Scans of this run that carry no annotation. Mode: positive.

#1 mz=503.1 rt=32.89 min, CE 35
mz <- c(221.1, 265.0, 281.0, 298.2, 298.9, 341.1, 408.9, 415.1, 442.1, 467.1, 480.8, 484.7, 485.6, 494.6)
intensity <- c(5, 3, 100, 5, 4, 14, 2, 27, 4, 3, 2, 28, 6, 5)

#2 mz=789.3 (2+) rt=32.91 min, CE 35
mz <- c(388.1, 676.5, 686.5, 725.4, 729.5, 753.8, 758.7, 770.4, 771.4, 780.3, 892.6, 902.3, 1039.2, 1190.2)
intensity <- c(40, 45, 42, 30, 47, 34, 33, 64, 81, 34, 100, 40, 59, 42)

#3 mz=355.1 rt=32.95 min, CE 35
mz <- c(267.0, 268.9, 284.9, 336.9, 339.1)
intensity <- c(100, 2, 14, 5, 4)

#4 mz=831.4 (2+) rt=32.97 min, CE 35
mz <- c(331.3, 444.3, 630.4, 724.2, 798.5, 807.4, 813.3, 855.6, 1015.7, 1143.7, 1144.9, 1290.7, 1331.6, 1487.7)
intensity <- c(33, 23, 34, 23, 34, 18, 22, 98, 100, 43, 19, 96, 42, 36)

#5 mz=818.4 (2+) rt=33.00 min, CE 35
mz <- c(530.5, 645.5, 658.2, 676.6, 760.5, 800.7, 801.6, 873.5, 960.6, 961.6, 1073.7, 1074.7, 1344.7, 1345.9)
intensity <- c(32, 17, 27, 22, 80, 38, 36, 23, 100, 36, 76, 26, 30, 21)

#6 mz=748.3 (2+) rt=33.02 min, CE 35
mz <- c(435.6, 487.1, 585.4, 727.1, 730.0, 730.9, 731.6, 734.5, 735.4, 736.5, 862.6, 1009.7, 1169.7, 1321.5)
intensity <- c(35, 70, 67, 35, 91, 50, 32, 97, 49, 29, 68, 100, 78, 31)

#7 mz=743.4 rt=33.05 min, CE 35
mz <- c(255.1, 320.1, 337.0, 436.1, 454.3, 472.3, 681.6, 698.9, 699.6, 707.3, 713.7, 724.9, 725.6, 726.6)
intensity <- c(13, 20, 15, 18, 13, 12, 10, 9, 36, 8, 9, 41, 100, 14)

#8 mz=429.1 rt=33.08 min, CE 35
mz <- c(318.9, 341.0, 358.1, 358.8, 410.3, 411.1)
intensity <- c(5, 100, 3, 6, 4, 6)

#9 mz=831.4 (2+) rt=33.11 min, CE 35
mz <- c(331.3, 630.4, 724.0, 798.4, 807.5, 812.9, 813.9, 855.7, 856.7, 1015.6, 1143.6, 1290.8, 1331.7, 1487.6)
intensity <- c(32, 35, 32, 42, 23, 33, 21, 73, 20, 100, 38, 90, 28, 40)

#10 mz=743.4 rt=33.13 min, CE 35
mz <- c(255.2, 320.2, 337.3, 418.4, 436.3, 664.4, 697.0, 699.5, 707.0, 711.3, 724.7, 725.4, 726.5, 731.6)
intensity <- c(11, 14, 12, 14, 13, 8, 9, 25, 9, 8, 19, 100, 18, 15)

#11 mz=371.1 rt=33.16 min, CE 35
mz <- c(129.1, 147.0, 259.1, 282.1, 283.2, 329.9, 335.0, 352.9, 355.1)
intensity <- c(6, 2, 4, 4, 4, 2, 2, 19, 100)

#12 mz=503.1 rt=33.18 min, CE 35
mz <- c(221.1, 264.9, 281.1, 298.6, 327.0, 341.1, 415.1, 457.0, 466.8, 483.1, 484.5, 485.2, 486.1, 493.5)
intensity <- c(10, 5, 100, 5, 4, 9, 40, 7, 7, 3, 17, 19, 5, 5)

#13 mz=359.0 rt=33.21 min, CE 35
mz <- c(175.1, 268.1, 269.0, 270.1, 271.1, 288.0, 314.4, 315.2, 317.8, 323.1, 327.0, 340.4, 341.1, 342.2)
intensity <- c(8, 7, 18, 21, 8, 5, 4, 4, 4, 5, 8, 19, 100, 8)

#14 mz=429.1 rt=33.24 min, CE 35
mz <- c(319.0, 341.0, 358.0, 358.8, 410.5, 411.1)
intensity <- c(5, 100, 2, 8, 5, 6)

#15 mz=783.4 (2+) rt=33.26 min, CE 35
mz <- c(491.3, 691.4, 726.2, 760.4, 765.7, 875.5, 876.6, 1075.6, 1076.5, 1235.5, 1348.8, 1349.7, 1419.7, 1420.8)
intensity <- c(11, 22, 100, 17, 13, 30, 11, 23, 8, 21, 18, 10, 24, 15)

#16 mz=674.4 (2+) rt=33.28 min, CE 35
mz <- c(619.6, 637.0, 642.0, 655.5, 656.3, 658.4, 664.7, 735.6, 788.3, 826.2, 832.0, 860.9, 863.7, 865.2)
intensity <- c(24, 33, 25, 34, 80, 39, 100, 30, 25, 43, 42, 23, 39, 54)

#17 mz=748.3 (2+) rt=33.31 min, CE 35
mz <- c(586.0, 634.0, 647.3, 678.2, 685.1, 704.4, 717.4, 721.6, 730.4, 731.5, 734.6, 739.0, 862.7, 1009.8)
intensity <- c(23, 22, 25, 20, 21, 45, 21, 23, 100, 47, 66, 20, 23, 44)

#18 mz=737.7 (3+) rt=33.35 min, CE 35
mz <- c(403.2, 663.5, 711.1, 726.5, 766.7, 791.4, 848.7, 878.5, 896.4, 905.0, 905.6, 997.8, 1033.0, 1033.7)
intensity <- c(81, 71, 100, 91, 67, 67, 58, 57, 67, 86, 53, 81, 69, 70)

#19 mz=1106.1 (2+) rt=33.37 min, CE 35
mz <- c(664.4, 779.4, 878.5, 956.6, 991.5, 1089.0, 1091.6, 1092.7, 1220.6, 1333.7, 1432.8, 1433.8, 1547.8, 1548.8)
intensity <- c(34, 40, 62, 43, 52, 42, 100, 35, 53, 97, 56, 37, 88, 52)

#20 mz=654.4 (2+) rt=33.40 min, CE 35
mz <- c(395.3, 508.3, 539.3, 579.5, 635.6, 636.5, 637.5, 644.9, 645.5, 729.5, 751.5, 800.5, 850.6, 895.5)
intensity <- c(45, 29, 17, 62, 15, 70, 16, 25, 16, 20, 100, 15, 66, 15)

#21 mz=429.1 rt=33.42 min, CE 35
mz <- c(258.1, 319.0, 341.0, 358.7, 394.1, 410.3, 411.1, 412.2)
intensity <- c(4, 6, 100, 9, 3, 4, 11, 5)

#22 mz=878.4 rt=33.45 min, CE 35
mz <- c(551.2, 579.5, 650.4, 664.4, 666.4, 761.4, 762.6, 765.4, 779.5, 833.5, 843.4, 850.6, 860.5, 861.5)
intensity <- c(12, 7, 7, 15, 7, 16, 7, 55, 15, 19, 18, 55, 86, 100)

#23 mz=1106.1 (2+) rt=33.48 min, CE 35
mz <- c(779.4, 878.5, 956.6, 991.5, 1088.9, 1091.6, 1092.6, 1220.6, 1333.7, 1334.7, 1432.7, 1433.8, 1547.8, 1548.8)
intensity <- c(39, 65, 31, 45, 45, 100, 38, 65, 87, 39, 51, 33, 56, 43)

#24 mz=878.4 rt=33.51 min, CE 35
mz <- c(551.3, 579.2, 664.5, 692.4, 761.5, 763.5, 765.4, 779.6, 833.4, 842.5, 843.5, 850.5, 860.5, 861.5)
intensity <- c(13, 9, 10, 9, 18, 10, 58, 11, 17, 8, 19, 63, 86, 100)

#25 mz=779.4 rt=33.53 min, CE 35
mz <- c(437.3, 480.4, 534.2, 551.2, 647.4, 664.4, 665.7, 666.5, 734.6, 743.2, 744.4, 751.4, 761.4, 762.4)
intensity <- c(16, 27, 21, 43, 20, 57, 15, 43, 18, 12, 27, 46, 98, 100)

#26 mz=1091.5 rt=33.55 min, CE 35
mz <- c(387.1, 403.6, 516.4, 791.6, 839.7, 840.5, 857.3, 874.6, 910.4, 911.5, 927.4, 1056.4, 1073.7, 1074.8)
intensity <- c(14, 16, 25, 26, 13, 20, 47, 20, 20, 37, 27, 21, 57, 100)

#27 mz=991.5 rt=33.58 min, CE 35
mz <- c(551.5, 664.4, 764.3, 777.3, 860.5, 878.4, 892.4, 945.5, 946.5, 955.8, 956.7, 963.6, 973.5, 974.5)
intensity <- c(8, 8, 9, 9, 17, 82, 22, 10, 14, 10, 10, 53, 80, 100)

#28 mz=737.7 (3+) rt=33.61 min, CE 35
mz <- c(403.2, 560.8, 663.4, 711.1, 726.4, 766.4, 791.5, 848.6, 878.5, 896.7, 905.2, 997.8, 1024.8, 1033.3)
intensity <- c(53, 40, 43, 76, 69, 39, 46, 47, 51, 57, 87, 49, 55, 100)

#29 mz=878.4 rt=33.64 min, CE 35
mz <- c(551.3, 664.4, 692.5, 761.5, 763.5, 764.9, 765.5, 779.4, 833.0, 833.6, 843.4, 850.5, 860.5, 861.5)
intensity <- c(10, 12, 7, 12, 7, 15, 46, 13, 8, 12, 19, 64, 85, 100)

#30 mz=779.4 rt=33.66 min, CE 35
mz <- c(437.2, 480.2, 534.2, 551.3, 646.5, 647.4, 664.4, 666.4, 734.5, 744.4, 751.4, 760.7, 761.4, 762.4)
intensity <- c(15, 31, 15, 39, 8, 17, 42, 43, 16, 25, 49, 11, 88, 100)

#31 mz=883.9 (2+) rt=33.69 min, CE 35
mz <- c(419.3, 662.3, 731.4, 749.4, 792.2, 862.6, 866.2, 975.7, 1000.4, 1018.4, 1087.5, 1330.6, 1348.5, 1519.8)
intensity <- c(19, 34, 9, 100, 10, 28, 58, 13, 41, 22, 13, 22, 21, 9)

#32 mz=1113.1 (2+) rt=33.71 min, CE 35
mz <- c(664.5, 779.4, 878.5, 963.8, 991.5, 1095.9, 1234.8, 1347.6, 1348.6, 1446.9, 1447.9, 1561.8, 1562.8, 1674.8)
intensity <- c(31, 43, 58, 69, 48, 31, 71, 100, 43, 69, 36, 68, 58, 41)

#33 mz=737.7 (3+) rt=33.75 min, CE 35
mz <- c(403.4, 663.4, 710.9, 726.4, 766.4, 791.5, 848.7, 878.5, 896.8, 905.2, 989.2, 997.8, 1024.7, 1033.3)
intensity <- c(51, 57, 66, 69, 42, 41, 45, 37, 50, 94, 48, 54, 59, 100)

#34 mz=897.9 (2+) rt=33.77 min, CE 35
mz <- c(447.3, 633.4, 690.5, 774.4, 777.5, 872.6, 880.2, 1000.5, 1003.7, 1018.4, 1087.5, 1105.4, 1330.6, 1348.5)
intensity <- c(21, 12, 37, 7, 100, 7, 27, 41, 11, 18, 12, 7, 17, 11)

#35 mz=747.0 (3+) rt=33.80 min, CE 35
mz <- c(431.3, 544.4, 574.8, 691.4, 711.1, 724.8, 735.6, 766.9, 819.5, 848.6, 904.2, 905.3, 919.2, 1047.1)
intensity <- c(49, 64, 55, 96, 68, 43, 44, 41, 47, 48, 41, 47, 100, 66)

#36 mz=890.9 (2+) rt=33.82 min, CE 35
mz <- c(447.3, 633.4, 676.4, 690.4, 763.5, 777.5, 778.5, 854.5, 855.5, 872.5, 873.5, 874.5, 876.6, 1000.4)
intensity <- c(23, 19, 14, 41, 40, 30, 14, 13, 26, 100, 91, 21, 15, 20)

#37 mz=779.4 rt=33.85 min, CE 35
mz <- c(447.4, 551.3, 587.3, 634.3, 664.3, 666.3, 734.4, 742.4, 743.5, 744.5, 751.6, 760.4, 761.4, 762.4)
intensity <- c(11, 14, 10, 20, 19, 19, 13, 13, 20, 11, 13, 77, 100, 52)

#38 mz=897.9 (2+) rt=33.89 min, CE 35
mz <- c(447.3, 633.4, 690.5, 777.4, 872.6, 879.9, 880.6, 1000.5, 1003.7, 1018.4, 1087.5, 1105.4, 1330.5, 1348.6)
intensity <- c(19, 13, 36, 100, 7, 18, 9, 43, 12, 17, 11, 7, 16, 12)

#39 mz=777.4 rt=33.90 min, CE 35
mz <- c(276.2, 447.3, 585.2, 586.4, 633.3, 698.3, 715.4, 716.4, 733.4, 741.4, 742.4, 747.5, 759.4, 760.5)
intensity <- c(11, 28, 9, 12, 35, 9, 13, 9, 14, 18, 15, 9, 100, 75)

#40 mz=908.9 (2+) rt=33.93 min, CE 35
mz <- c(831.2, 872.6, 877.9, 878.5, 886.3, 887.2, 890.2, 891.1, 891.9, 894.2, 895.0, 895.6, 899.9, 900.7)
intensity <- c(23, 13, 35, 35, 25, 100, 22, 61, 33, 34, 28, 23, 37, 19)

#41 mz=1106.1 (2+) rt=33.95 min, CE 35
mz <- c(779.5, 878.6, 991.6, 1087.5, 1088.5, 1089.4, 1091.5, 1092.6, 1220.7, 1333.7, 1432.8, 1433.9, 1547.8, 1548.9)
intensity <- c(49, 51, 39, 68, 96, 65, 77, 49, 61, 100, 46, 34, 69, 62)

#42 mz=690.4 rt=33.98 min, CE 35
mz <- c(276.3, 390.6, 447.2, 516.1, 628.4, 633.4, 643.9, 646.5, 654.6, 655.5, 671.1, 671.9, 672.6, 673.5)
intensity <- c(15, 13, 61, 13, 20, 13, 12, 17, 26, 81, 15, 45, 100, 76)

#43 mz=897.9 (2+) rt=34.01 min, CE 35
mz <- c(447.3, 633.4, 690.4, 774.2, 777.5, 872.5, 880.2, 1000.4, 1003.7, 1018.4, 1087.4, 1105.5, 1330.5, 1348.6)
intensity <- c(22, 12, 38, 9, 100, 7, 31, 42, 12, 17, 11, 8, 17, 12)

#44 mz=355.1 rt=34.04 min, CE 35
mz <- c(267.0, 284.9, 337.1, 339.1)
intensity <- c(100, 14, 4, 4)

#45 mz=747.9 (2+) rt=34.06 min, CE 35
mz <- c(311.1, 424.3, 460.4, 559.5, 691.4, 716.0, 722.5, 735.9, 840.2, 851.5, 1014.6, 1035.4, 1071.6, 1184.7)
intensity <- c(14, 36, 28, 12, 10, 16, 22, 12, 12, 38, 23, 18, 100, 39)

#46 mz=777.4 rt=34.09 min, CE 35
mz <- c(276.1, 447.3, 633.6, 715.5, 716.5, 731.2, 733.6, 741.4, 742.5, 747.4, 755.7, 758.8, 759.6, 760.5)
intensity <- c(9, 31, 28, 10, 8, 8, 15, 11, 10, 12, 12, 21, 100, 63)

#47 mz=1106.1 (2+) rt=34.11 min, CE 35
mz <- c(664.5, 878.4, 957.0, 991.6, 1087.5, 1088.6, 1089.5, 1091.5, 1092.6, 1220.6, 1333.7, 1432.6, 1547.7, 1548.8)
intensity <- c(42, 50, 46, 54, 38, 100, 48, 65, 42, 74, 84, 39, 52, 52)

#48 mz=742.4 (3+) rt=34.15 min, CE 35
mz <- c(417.3, 530.5, 677.4, 711.1, 731.2, 766.4, 805.5, 840.0, 878.6, 896.7, 905.3, 991.7, 1033.5, 1120.6)
intensity <- c(68, 56, 81, 100, 65, 70, 70, 48, 55, 61, 59, 50, 77, 61)

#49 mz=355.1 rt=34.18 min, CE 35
mz <- c(267.0, 269.0, 285.0, 336.8, 339.2)
intensity <- c(100, 2, 14, 6, 3)

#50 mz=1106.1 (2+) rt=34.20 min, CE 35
mz <- c(664.4, 878.4, 956.7, 991.5, 1087.6, 1088.6, 1089.3, 1091.7, 1092.6, 1333.6, 1334.8, 1432.8, 1547.9, 1548.9)
intensity <- c(39, 71, 52, 50, 44, 77, 41, 67, 51, 100, 38, 61, 47, 50)

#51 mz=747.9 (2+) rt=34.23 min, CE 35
mz <- c(424.2, 544.5, 691.4, 711.1, 722.5, 725.3, 729.3, 735.9, 766.8, 817.7, 851.4, 899.0, 1071.7, 1184.7)
intensity <- c(39, 39, 30, 30, 31, 27, 44, 41, 31, 36, 46, 54, 100, 43)

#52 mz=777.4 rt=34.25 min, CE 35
mz <- c(276.0, 447.3, 586.4, 603.1, 633.4, 715.4, 733.5, 741.4, 742.6, 758.6, 759.5, 760.6, 765.0, 767.3)
intensity <- c(12, 30, 11, 9, 33, 14, 13, 29, 18, 20, 94, 100, 8, 11)

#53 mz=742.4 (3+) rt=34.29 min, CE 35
mz <- c(417.3, 530.4, 561.0, 677.5, 711.1, 731.1, 766.6, 805.5, 848.7, 878.5, 896.7, 905.2, 1032.9, 1033.6)
intensity <- c(43, 45, 41, 83, 100, 74, 85, 59, 51, 53, 44, 47, 44, 35)

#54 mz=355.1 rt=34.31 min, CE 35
mz <- c(267.0, 284.5, 285.1, 337.0, 339.0)
intensity <- c(100, 2, 11, 4, 4)

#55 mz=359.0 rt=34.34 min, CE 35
mz <- c(175.1, 244.8, 268.1, 269.0, 270.1, 271.1, 287.1, 288.0, 312.5, 313.3, 314.9, 323.1, 327.0, 340.9)
intensity <- c(5, 3, 4, 13, 18, 6, 3, 5, 3, 3, 3, 3, 9, 100)

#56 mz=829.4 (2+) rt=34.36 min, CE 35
mz <- c(310.2, 496.3, 609.5, 628.2, 737.3, 775.3, 811.8, 820.5, 866.4, 1013.5, 1126.6, 1144.8, 1145.7, 1330.7)
intensity <- c(20, 32, 22, 27, 33, 26, 47, 100, 57, 70, 36, 19, 29, 28)

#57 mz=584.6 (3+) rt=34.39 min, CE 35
mz <- c(408.9, 504.7, 523.3, 524.4, 532.9, 549.1, 566.4, 567.2, 572.6, 606.6, 663.9, 699.6, 700.5, 756.1)
intensity <- c(16, 16, 25, 22, 22, 14, 55, 37, 17, 100, 56, 41, 17, 38)

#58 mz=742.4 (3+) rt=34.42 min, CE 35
mz <- c(417.3, 530.4, 677.5, 711.0, 730.9, 766.5, 775.1, 805.5, 840.0, 848.6, 878.5, 896.3, 905.3, 1033.3)
intensity <- c(53, 53, 80, 100, 45, 43, 41, 61, 50, 41, 42, 34, 47, 58)

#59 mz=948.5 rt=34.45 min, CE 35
mz <- c(468.3, 538.9, 599.0, 669.8, 670.4, 688.4, 702.2, 712.3, 730.2, 782.9, 783.5, 801.3, 924.1, 930.4)
intensity <- c(34, 32, 100, 52, 38, 15, 19, 86, 48, 27, 72, 63, 12, 41)

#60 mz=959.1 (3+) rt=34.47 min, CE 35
mz <- c(614.4, 929.4, 940.8, 941.7, 1000.7, 1131.7, 1230.7, 1271.1, 1280.0, 1280.6, 1318.6, 1328.1, 1337.0, 1359.8)
intensity <- c(22, 11, 20, 23, 11, 34, 13, 19, 14, 22, 12, 31, 100, 14)

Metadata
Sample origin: Homo sapiens
Acquired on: Thermo LTQ XL
Study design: In-gel proteomic characterization of pooled exercise-induced sweat to deepen coverage of the sweat protein content. Pooled sweat was separated on two SDS-PAGE gels with different loading (peptide-based vs protein-based), and gel slices were analysed.
Fraction: gel slice B
Method: gel loaded with 2ug_Protein
Material: sweat
Treatment: exercise on treadmill
Run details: chromatography: Reversed phase; Easy-Spray PepMap 50µm x 150µm, 100Å, 2µm
Dataset: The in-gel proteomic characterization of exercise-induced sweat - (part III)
